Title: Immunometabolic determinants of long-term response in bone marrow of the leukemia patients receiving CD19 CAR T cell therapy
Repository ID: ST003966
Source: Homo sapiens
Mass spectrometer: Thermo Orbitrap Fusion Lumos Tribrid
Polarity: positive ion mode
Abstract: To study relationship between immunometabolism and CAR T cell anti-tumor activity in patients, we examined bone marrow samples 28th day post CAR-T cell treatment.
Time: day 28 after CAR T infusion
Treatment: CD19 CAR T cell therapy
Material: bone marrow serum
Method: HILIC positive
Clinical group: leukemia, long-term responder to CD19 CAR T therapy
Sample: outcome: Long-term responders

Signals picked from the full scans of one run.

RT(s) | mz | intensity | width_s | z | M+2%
333 | 532.251 | 7.5e5 | 14 | 1 | -
333 | 412.306 | 5.2e5 | 2 | - | -
333 | 385.274 | 3.4e5 | 3 | - | -
333 | 171.149 | 3.2e5 | 17 | - | -
333 | 625.519 | 3.0e5 | 2 | 1 | -
333 | 400.254 | 2.9e5 | 10 | 1 | -
333 | 228.196 | 2.7e5 | 16 | - | -
333 | 445.177 | 2.6e5 | 16 | - | -
333 | 226.180 | 2.2e5 | 13 | - | -
333 | 118.065 | 2.0e5 | 16 | - | -
333 | 114.091 | 2.0e5 | 5 | - | -
333 | 296.149 | 1.8e5 | 11 | - | -
333 | 253.105 | 1.7e5 | 12 | - | -
333 | 157.134 | 1.7e5 | 11 | - | -
333 | 224.176 | 1.5e5 | 13 | - | -
334 | 504.306 | 6.1e5 | 2 | - | -
334 | 341.305 | 6.1e5 | 2 | - | -
334 | 361.274 | 3.1e5 | 2 | - | -
334 | 202.217 | 3.0e5 | 17 | - | -
334 | 178.291 | 2.8e5 | 3 | - | -
334 | 129.066 | 2.2e5 | 9 | - | -
334 | 599.503 | 9.5e5 | 3 | 1 | -
334 | 388.306 | 8.4e5 | 2 | - | -
334 | 81.045 | 6.9e5 | 16 | - | -
334 | 339.289 | 4.4e5 | 2 | - | -
334 | 444.380 | 3.0e5 | 15 | 1 | -
334 | 266.139 | 2.8e5 | 16 | - | -
334 | 91.054 | 2.7e5 | 6 | - | -
334 | 410.290 | 2.6e5 | 3 | - | -
334 | 308.280 | 2.4e5 | 24 | - | -
334 | 228.207 | 2.1e5 | 3 | - | -
335 | 603.534 | 1.0e6 | 2 | 1 | -
335 | 386.290 | 6.5e5 | 2 | 1 | -
335 | 105.066 | 5.7e5 | 6 | - | -
335 | 377.166 | 4.2e5 | 17 | - | -
335 | 601.517 | 2.9e5 | 2 | - | -
335 | 450.139 | 2.3e5 | 2 | - | -
335 | 126.091 | 1.6e5 | 27 | - | -
335 | 130.065 | 1.0e6 | 3 | 1 | -
335 | 337.274 | 5.7e5 | 2 | - | -
335 | 544.119 | 5.6e5 | 3 | - | -
335 | 577.518 | 3.9e5 | 3 | - | -
336 | 540.366 | 1.8e6 | 3 | 1 | -
336 | 313.274 | 1.4e6 | 2 | 1 | -
336 | 440.277 | 1.4e6 | 3 | 1 | -
336 | 575.503 | 9.4e5 | 2 | 1 | -
336 | 476.275 | 9.4e5 | 3 | 1 | -
336 | 436.282 | 6.0e5 | 2 | - | -
336 | 581.239 | 5.9e5 | 5 | - | -
336 | 384.275 | 1.9e5 | 5 | - | -
336 | 283.108 | 1.9e5 | 5 | - | -
336 | 267.207 | 2.8e5 | 15 | - | -
336 | 460.218 | 2.7e5 | 2 | - | -
336 | 549.487 | 1.6e5 | 2 | - | -
337 | 452.277 | 5.0e5 | 2 | - | -
337 | 217.105 | 2.6e5 | 15 | - | -
337 | 317.157 | 2.1e5 | 5 | - | -
337 | 444.280 | 2.0e5 | 6 | - | -
337 | 116.107 | 2.0e5 | 12 | - | -
337 | 100.112 | 1.9e5 | 22 | - | -
337 | 440.314 | 1.8e5 | 3 | - | -
337 | 336.192 | 1.7e5 | 16 | - | -
338 | 380.168 | 1.5e5 | 14 | - | -
338 | 105.066 | 6.7e5 | 5 | - | -
338 | 210.993 | 4.7e5 | 22 | - | -
338 | 87.055 | 3.3e5 | 14 | - | -
338 | 538.350 | 3.1e5 | 3 | - | -
338 | 241.204 | 2.3e5 | 2 | - | -
338 | 126.066 | 2.3e5 | 9 | - | -
338 | 484.254 | 2.1e5 | 19 | - | -
338 | 92.037 | 1.7e5 | 18 | - | -
339 | 360.274 | 3.2e5 | 3 | - | -
339 | 459.250 | 3.9e5 | 3 | - | -
339 | 172.087 | 2.0e5 | 4 | - | -
339 | 332.243 | 1.8e5 | 4 | - | -
340 | 83.060 | 9.5e5 | 2 | - | -
340 | 252.020 | 8.8e5 | 22 | 1 | -
340 | 534.316 | 6.5e5 | 4 | 1 | -
340 | 478.197 | 5.6e5 | 11 | 1 | -
340 | 118.086 | 4.8e5 | 34 | - | -
340 | 221.092 | 4.6e5 | 23 | - | -
340 | 218.092 | 1.8e5 | 16 | - | -
340 | 178.290 | 3.3e5 | 4 | - | -
340 | 182.165 | 3.0e5 | 7 | - | -
340 | 179.035 | 2.1e5 | 9 | - | -
340 | 605.237 | 1.9e5 | 4 | 1 | -
340 | 315.134 | 1.9e5 | 5 | - | -
340 | 583.756 | 1.6e5 | 2 | - | -
341 | 581.239 | 5.4e5 | 3 | 1 | -
341 | 228.020 | 2.7e5 | 22 | - | -
341 | 295.108 | 2.0e5 | 3 | - | -
341 | 457.234 | 1.6e5 | 3 | - | -
342 | 121.065 | 4.5e5 | 2 | - | -
342 | 337.274 | 3.5e5 | 3 | - | -
342 | 417.240 | 3.2e5 | 3 | - | -
342 | 137.071 | 2.8e5 | 14 | - | -
342 | 236.176 | 2.3e5 | 6 | - | -
342 | 486.379 | 2.3e5 | 3 | - | -
342 | 416.337 | 2.1e5 | 3 | - | -
342 | 435.251 | 2.0e5 | 4 | - | -
342 | 465.173 | 1.7e5 | 2 | - | -
342 | 99.092 | 1.7e5 | 14 | - | -
342 | 170.129 | 7.8e5 | 13 | - | -
342 | 130.061 | 4.2e5 | 4 | - | -
342 | 393.240 | 2.3e5 | 2 | - | -
342 | 158.012 | 2.1e5 | 20 | - | -
342 | 399.326 | 2.0e5 | 2 | - | -
342 | 264.049 | 1.9e5 | 5 | - | -
343 | 332.208 | 3.1e5 | 3 | - | -
343 | 124.087 | 1.7e6 | 6 | - | -
343 | 284.147 | 1.3e6 | 5 | 1 | -
343 | 126.136 | 5.3e5 | 23 | - | -
344 | 105.110 | 3.6e5 | 3 | - | -
344 | 240.102 | 3.0e5 | 9 | - | -
344 | 560.114 | 1.8e5 | 2 | - | -
344 | 296.121 | 1.7e5 | 2 | - | -
345 | 158.154 | 1.6e6 | 4 | 1 | -
345 | 472.303 | 8.3e5 | 3 | 1 | -
345 | 467.348 | 6.0e5 | 3 | 1 | -
345 | 339.268 | 3.0e5 | 2 | - | -
345 | 119.126 | 2.0e5 | 18 | - | -
345 | 74.098 | 1.8e5 | 10 | - | -
346 | 151.087 | 1.3e6 | 3 | - | -
346 | 199.001 | 9.0e5 | 23 | - | -
346 | 479.229 | 4.1e5 | 4 | - | -
346 | 302.196 | 2.5e5 | 4 | - | -
346 | 200.023 | 1.7e5 | 17 | - | -
346 | 526.265 | 8.7e5 | 2 | - | -
346 | 463.233 | 8.0e5 | 2 | - | -
346 | 484.303 | 2.4e5 | 3 | - | -
346 | 271.165 | 2.2e5 | 3 | - | -
347 | 470.288 | 2.9e5 | 3 | - | -
347 | 234.197 | 2.4e5 | 12 | - | -
347 | 417.240 | 2.0e5 | 5 | - | -
347 | 585.270 | 1.7e6 | 3 | 1 | -
347 | 332.243 | 5.8e5 | 3 | - | -
347 | 584.262 | 4.3e5 | 3 | - | -
348 | 283.108 | 4.6e5 | 3 | - | -
348 | 178.289 | 2.8e5 | 5 | - | -
348 | 581.240 | 2.1e5 | 4 | - | -
348 | 102.975 | 1.7e5 | 3 | - | -
349 | 190.050 | 3.4e5 | 4 | - | -
349 | 393.240 | 1.9e5 | 3 | - | -
349 | 140.002 | 1.2e6 | 18 | - | -
349 | 111.055 | 1.0e6 | 3 | - | -
349 | 157.975 | 2.3e5 | 17 | - | -
349 | 512.351 | 2.2e5 | 2 | - | -
350 | 181.028 | 7.9e5 | 20 | - | -
350 | 120.081 | 7.1e5 | 3 | 1 | -
350 | 129.102 | 6.8e5 | 2 | 1 | -
350 | 220.108 | 1.7e5 | 22 | - | -
350 | 200.997 | 3.7e5 | 23 | - | -
350 | 347.168 | 1.8e5 | 5 | - | -
350 | 537.879 | 1.6e5 | 21 | - | -
351 | 124.087 | 1.7e6 | 7 | 1 | -
351 | 81.045 | 4.2e5 | 10 | - | -
351 | 386.238 | 2.2e5 | 4 | - | -
351 | 430.265 | 2.1e5 | 4 | - | -
351 | 139.988 | 2.1e5 | 20 | - | -
351 | 180.102 | 2.0e5 | 4 | - | -
351 | 111.055 | 1.3e6 | 6 | 1 | -
351 | 532.251 | 7.1e5 | 7 | 1 | -
351 | 156.984 | 3.0e5 | 4 | - | -
351 | 261.068 | 2.7e5 | 5 | - | -
351 | 137.107 | 2.2e5 | 8 | - | -
351 | 444.380 | 2.1e5 | 4 | - | -
352 | 137.046 | 9.0e5 | 2 | - | -
352 | 439.188 | 4.8e5 | 2 | - | -
352 | 301.118 | 4.0e5 | 7 | - | -
352 | 337.143 | 1.6e5 | 22 | - | -
353 | 83.060 | 7.2e5 | 13 | - | -
353 | 80.131 | 3.8e5 | 27 | - | -
353 | 85.076 | 3.1e5 | 3 | - | -
353 | 269.088 | 2.1e5 | 4 | - | -
353 | 325.151 | 2.1e5 | 2 | - | -
353 | 516.317 | 1.9e5 | 8 | 1 | -
354 | 115.086 | 1.9e5 | 4 | - | -
355 | 456.332 | 7.5e5 | 4 | 1 | -
355 | 430.316 | 1.8e5 | 4 | 1 | -
356 | 107.049 | 2.3e5 | 2 | - | -
356 | 444.332 | 1.6e5 | 3 | - | -
356 | 141.999 | 1.7e5 | 5 | - | -
357 | 265.177 | 1.1e6 | 10 | 1 | -
357 | 206.140 | 2.5e5 | 12 | - | -
358 | 207.124 | 2.2e5 | 6 | 1 | -
359 | 172.097 | 4.9e5 | 2 | - | -
359 | 126.091 | 4.2e5 | 2 | 1 | -
359 | 111.055 | 4.1e5 | 5 | - | -
359 | 305.248 | 2.3e5 | 2 | - | -
359 | 516.316 | 1.8e5 | 3 | - | -
359 | 156.113 | 3.9e5 | 3 | 1 | -
359 | 106.086 | 3.1e5 | 8 | - | -
359 | 280.154 | 2.3e5 | 2 | - | -
360 | 296.070 | 5.0e5 | 2 | - | -
360 | 489.129 | 2.5e5 | 2 | - | -
360 | 472.102 | 1.9e5 | 2 | - | -
361 | 246.170 | 6.0e5 | 6 | 1 | -
362 | 338.050 | 8.1e5 | 8 | - | -
362 | 304.212 | 3.7e5 | 4 | 1 | -
362 | 713.066 | 1.1e6 | 8 | 1 | 74
362 | 177.044 | 1.1e6 | 8 | - | -
362 | 179.041 | 1.1e6 | 8 | - | -
362 | 711.069 | 9.0e5 | 8 | 1 | -
362 | 285.047 | 6.9e5 | 8 | - | -
362 | 709.072 | 5.2e5 | 8 | 1 | -
362 | 181.038 | 3.7e5 | 8 | - | -
362 | 336.053 | 3.6e5 | 8 | - | -
362 | 430.316 | 3.6e5 | 5 | 1 | -
362 | 102.128 | 2.3e5 | 8 | 1 | -
362 | 342.044 | 2.2e5 | 9 | - | -
362 | 719.057 | 2.1e5 | 8 | - | -
362 | 444.057 | 1.8e5 | 8 | 1 | -
362 | 391.054 | 1.7e5 | 7 | - | -
363 | 340.047 | 6.2e5 | 9 | - | -
363 | 287.044 | 4.6e5 | 8 | - | -
363 | 717.060 | 4.6e5 | 8 | - | -
363 | 283.050 | 4.1e5 | 8 | - | -
363 | 446.054 | 2.2e5 | 10 | 1 | 51
363 | 393.051 | 1.8e5 | 8 | - | -
363 | 339.049 | 1.8e5 | 10 | - | -
363 | 126.136 | 4.0e5 | 3 | - | -
365 | 208.116 | 7.3e5 | 4 | 1 | -
365 | 207.113 | 6.1e5 | 4 | - | -
366 | 83.060 | 5.5e5 | 4 | - | -
366 | 106.086 | 3.9e5 | 4 | - | -
366 | 105.110 | 1.7e5 | 6 | - | -
366 | 124.087 | 9.3e5 | 4 | - | -
366 | 144.982 | 7.7e5 | 16 | - | -
366 | 447.118 | 6.9e5 | 4 | 1 | -
366 | 146.980 | 3.3e5 | 17 | - | -
366 | 296.070 | 2.9e5 | 3 | - | -
366 | 464.191 | 2.1e5 | 3 | 1 | -
366 | 257.077 | 2.0e5 | 5 | - | -
366 | 152.057 | 1.7e5 | 3 | - | -
366 | 412.081 | 1.6e5 | 4 | - | -
367 | 130.050 | 5.6e5 | 2 | - | -
367 | 170.129 | 3.8e5 | 9 | 1 | -
367 | 84.044 | 2.3e5 | 3 | - | -
367 | 540.174 | 2.0e5 | 2 | - | -
368 | 117.048 | 3.5e5 | 2 | - | -
368 | 537.366 | 2.9e5 | 2 | - | -
368 | 410.181 | 2.6e5 | 5 | 1 | -
368 | 118.086 | 7.7e5 | 5 | - | -
368 | 603.293 | 3.5e5 | 3 | 1 | -
368 | 361.274 | 3.1e5 | 3 | 1 | -
368 | 621.303 | 2.0e5 | 2 | - | -
368 | 149.107 | 1.6e5 | 4 | - | -
369 | 81.045 | 3.8e5 | 13 | - | -
369 | 533.255 | 2.6e5 | 27 | 1 | -
369 | 117.113 | 1.7e5 | 4 | - | -
370 | 126.136 | 6.3e5 | 9 | - | -
370 | 199.101 | 4.3e5 | 8 | - | -
371 | 246.124 | 4.9e5 | 3 | 1 | -
371 | 173.128 | 1.6e6 | 3 | 1 | -
371 | 132.102 | 3.4e5 | 3 | - | -
371 | 273.065 | 2.4e5 | 3 | - | -
372 | 447.118 | 1.8e6 | 2 | 1 | -
372 | 106.086 | 7.2e5 | 3 | - | -
372 | 257.076 | 3.9e5 | 3 | - | -
372 | 152.071 | 3.6e5 | 4 | - | -
372 | 287.100 | 3.3e5 | 3 | - | -
372 | 118.123 | 3.1e5 | 8 | - | -
372 | 130.050 | 3.0e5 | 2 | - | -
372 | 412.081 | 3.0e5 | 2 | - | -
372 | 323.171 | 2.4e5 | 2 | - | -
372 | 178.289 | 1.9e5 | 4 | - | -
372 | 488.145 | 1.8e5 | 2 | - | -
372 | 118.086 | 1.1e6 | 4 | - | -
372 | 124.087 | 8.5e5 | 3 | - | -
372 | 83.060 | 8.1e5 | 6 | - | -
372 | 184.073 | 6.3e5 | 2 | - | -
372 | 531.317 | 5.9e5 | 2 | 1 | -
372 | 80.131 | 4.1e5 | 14 | - | -
372 | 468.047 | 4.0e5 | 3 | - | -
372 | 283.008 | 2.7e5 | 3 | - | -
372 | 285.006 | 2.0e5 | 4 | - | -
373 | 132.102 | 5.9e5 | 3 | - | -
373 | 113.046 | 1.6e5 | 16 | - | -
373 | 383.331 | 3.6e5 | 5 | 1 | -
373 | 630.421 | 1.8e5 | 4 | 1 | -
374 | 266.166 | 2.0e5 | 25 | - | -
374 | 326.146 | 1.6e5 | 4 | - | -
374 | 401.341 | 1.6e5 | 3 | - | -
375 | 89.071 | 4.2e5 | 6 | - | -
375 | 146.118 | 3.8e5 | 5 | - | -
375 | 149.096 | 3.4e5 | 29 | - | -
375 | 100.112 | 3.3e5 | 7 | - | -
375 | 253.105 | 2.1e5 | 18 | - | -
375 | 101.071 | 3.7e5 | 18 | - | -
375 | 267.134 | 2.3e5 | 3 | 1 | -
375 | 99.066 | 2.2e5 | 2 | - | -
375 | 304.129 | 1.7e5 | 3 | - | -
376 | 299.139 | 1.4e6 | 8 | 1 | -
376 | 112.050 | 1.2e6 | 2 | - | -
376 | 86.096 | 1.1e6 | 9 | 1 | -
376 | 88.051 | 3.1e5 | 5 | - | -
376 | 134.118 | 1.5e6 | 4 | 1 | -
376 | 532.251 | 6.6e5 | 27 | - | -
376 | 244.093 | 6.6e5 | 3 | - | -
376 | 266.075 | 3.2e5 | 4 | - | -
377 | 245.099 | 2.8e5 | 4 | - | -
377 | 156.984 | 2.6e5 | 14 | - | -
377 | 152.047 | 2.4e5 | 22 | - | -
377 | 223.118 | 2.3e5 | 7 | - | -
377 | 178.288 | 2.1e5 | 2 | - | -
377 | 250.119 | 1.6e5 | 4 | - | -
378 | 105.066 | 4.9e5 | 3 | - | -
378 | 200.997 | 4.6e5 | 11 | - | -
378 | 74.060 | 3.2e5 | 47 | - | -
378 | 157.975 | 2.4e5 | 11 | - | -
378 | 158.012 | 2.3e5 | 30 | - | -
378 | 547.304 | 2.3e5 | 6 | - | -
379 | 118.086 | 1.6e6 | 6 | - | -
379 | 106.086 | 1.5e6 | 7 | - | -
379 | 412.285 | 2.5e5 | 5 | 1 | -
379 | 209.056 | 8.5e5 | 3 | 1 | -
379 | 89.035 | 6.3e5 | 7 | - | -
379 | 155.045 | 2.9e5 | 3 | - | -
379 | 289.041 | 2.8e5 | 3 | - | -
379 | 87.055 | 2.7e5 | 4 | - | -
379 | 283.033 | 2.1e5 | 3 | - | -
379 | 179.045 | 2.0e5 | 3 | - | -
380 | 380.256 | 7.9e5 | 3 | 1 | -
380 | 105.066 | 7.7e5 | 2 | 1 | -
380 | 537.320 | 6.5e5 | 3 | 1 | -
380 | 264.269 | 2.8e5 | 4 | - | -
380 | 466.316 | 2.1e5 | 5 | 1 | -
380 | 430.295 | 1.8e5 | 5 | - | -
381 | 125.107 | 1.0e6 | 22 | - | -
381 | 278.139 | 5.4e5 | 42 | - | -
381 | 211.144 | 3.9e5 | 14 | 1 | -
381 | 97.076 | 3.3e5 | 20 | - | -
381 | 139.123 | 3.0e5 | 25 | - | -
381 | 116.082 | 2.1e5 | 13 | - | -
381 | 142.086 | 2.0e5 | 4 | - | -
381 | 414.300 | 1.7e6 | 3 | 1 | 4
381 | 362.089 | 9.3e5 | 4 | 1 | -
381 | 83.060 | 9.1e5 | 18 | - | -
381 | 124.087 | 8.6e5 | 5 | - | -
381 | 197.128 | 4.2e5 | 17 | 1 | -
381 | 454.293 | 4.1e5 | 4 | 1 | -
381 | 245.983 | 4.1e5 | 4 | - | -
381 | 144.066 | 3.9e5 | 6 | - | -
381 | 129.102 | 3.3e5 | 5 | - | -
381 | 239.149 | 3.1e5 | 45 | - | -
381 | 225.160 | 2.1e5 | 18 | - | -
381 | 202.180 | 1.9e5 | 21 | - | -
381 | 449.338 | 1.8e5 | 3 | - | -
381 | 86.060 | 1.8e5 | 8 | - | -
381 | 496.340 | 1.6e5 | 33 | 1 | -
381 | 339.133 | 1.5e5 | 3 | - | -
382 | 115.087 | 1.4e6 | 5 | 1 | -
382 | 89.071 | 8.0e5 | 9 | - | -
382 | 114.066 | 3.1e5 | 41 | - | -
382 | 377.166 | 2.9e5 | 43 | - | -
382 | 156.113 | 2.3e5 | 27 | - | -
382 | 165.113 | 2.1e5 | 16 | - | -
382 | 322.295 | 1.8e5 | 27 | - | -
382 | 305.269 | 1.6e5 | 43 | - | -
382 | 246.109 | 4.2e5 | 3 | - | -
383 | 378.240 | 4.5e5 | 3 | 1 | -
383 | 207.124 | 3.8e5 | 13 | - | -
383 | 444.380 | 2.9e5 | 19 | - | -
383 | 204.087 | 2.2e5 | 9 | - | -
384 | 206.140 | 5.8e5 | 12 | - | -
384 | 126.136 | 5.3e5 | 5 | - | -
384 | 244.079 | 4.8e5 | 8 | - | -
384 | 81.045 | 4.2e5 | 19 | - | -
384 | 537.879 | 2.1e5 | 24 | 1 | -
384 | 80.948 | 1.5e5 | 15 | - | -
385 | 191.085 | 7.6e5 | 5 | 1 | -
386 | 89.035 | 1.5e6 | 5 | - | -
386 | 181.029 | 9.6e5 | 23 | 1 | -
386 | 257.227 | 4.7e5 | 5 | 1 | -
386 | 474.342 | 2.9e5 | 3 | 1 | -
386 | 200.023 | 2.7e5 | 20 | - | -
386 | 162.907 | 2.1e5 | 9 | - | -
386 | 124.087 | 8.0e5 | 5 | - | -
387 | 76.076 | 3.1e5 | 3 | - | -
387 | 217.105 | 2.7e5 | 6 | - | -
387 | 554.905 | 1.6e5 | 17 | - | -
388 | 140.002 | 1.4e6 | 22 | - | -
388 | 199.001 | 1.2e6 | 13 | 1 | -
388 | 118.065 | 7.3e5 | 2 | - | -
388 | 390.267 | 2.0e5 | 4 | - | -
389 | 221.092 | 6.9e5 | 22 | 1 | -
389 | 104.082 | 5.8e5 | 2 | - | -
389 | 480.023 | 5.1e5 | 2 | - | -
389 | 246.091 | 4.5e5 | 3 | - | -
389 | 105.066 | 4.2e5 | 12 | - | -
389 | 296.149 | 2.1e5 | 3 | - | -
389 | 127.098 | 2.0e5 | 8 | - | -
389 | 265.058 | 1.9e5 | 3 | - | -
389 | 221.111 | 1.6e5 | 3 | - | -
389 | 200.128 | 8.8e5 | 4 | 1 | -
389 | 335.045 | 3.3e5 | 6 | - | -
389 | 336.049 | 2.8e5 | 4 | - | -
389 | 121.065 | 2.0e5 | 7 | - | -
389 | 370.115 | 1.8e5 | 2 | - | -
389 | 515.369 | 1.8e5 | 2 | - | -
